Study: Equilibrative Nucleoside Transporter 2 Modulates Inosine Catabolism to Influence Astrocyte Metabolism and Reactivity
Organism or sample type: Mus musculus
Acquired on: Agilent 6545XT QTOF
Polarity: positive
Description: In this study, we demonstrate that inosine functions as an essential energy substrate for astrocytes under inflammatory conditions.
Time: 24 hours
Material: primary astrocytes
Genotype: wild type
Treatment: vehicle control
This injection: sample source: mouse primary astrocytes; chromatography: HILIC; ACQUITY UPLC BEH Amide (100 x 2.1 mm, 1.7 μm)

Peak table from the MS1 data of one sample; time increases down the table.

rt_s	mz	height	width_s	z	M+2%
934	75.091	3.9e2	3	-	-
934	102.968	3.0e2	5	-	-
935	99.978	4.4e2	21	-	-
936	127.074	2.7e2	3	-	-
936	96.080	4.1e2	27	-	-
936	152.070	3.4e2	4	-	-
937	139.094	3.7e2	4	-	-
937	225.131	3.3e2	4	-	-
939	115.076	4.6e2	28	-	-
939	93.070	3.1e2	9	-	-
939	153.091	2.9e2	11	-	-
940	149.023	3.2e2	14	-	-
940	142.142	2.5e2	3	-	-
941	290.883	4.3e2	114	-	-
941	74.096	3.8e2	4	-	-
942	104.071	4.0e2	19	-	-
943	97.065	7.9e2	32	-	-
943	421.328	2.9e2	3	-	-
943	124.076	3.5e2	4	-	-
943	143.117	2.9e2	8	-	-
944	391.283	2.8e2	5	-	-
945	122.096	3.4e2	5	-	-
945	393.285	2.6e2	3	-	-
945	149.023	3.2e2	4	-	-
946	126.021	3.7e2	8	-	-
946	123.055	3.0e2	3	-	-
946	125.071	3.8e2	19	-	-
946	117.110	3.3e2	10	-	-
946	278.954	2.2e2	6	-	-
947	139.094	2.4e2	3	-	-
947	74.096	3.6e2	2	-	-
947	234.917	3.0e2	4	-	-
949	124.086	3.6e2	22	-	-
949	225.131	3.4e2	15	-	-
949	78.955	3.2e2	5	-	-
949	81.913	3.0e2	5	-	-
951	391.284	2.9e2	5	-	-
952	288.288	3.6e2	2	-	-
953	122.096	2.9e2	5	-	-
953	188.174	2.6e2	5	-	-
954	162.898	3.9e2	8	-	-
954	117.110	3.4e2	6	-	-
954	143.117	2.5e2	4	-	-
955	79.054	2.5e2	4	-	-
955	183.102	2.9e2	3	-	-
958	74.096	3.8e2	4	-	-
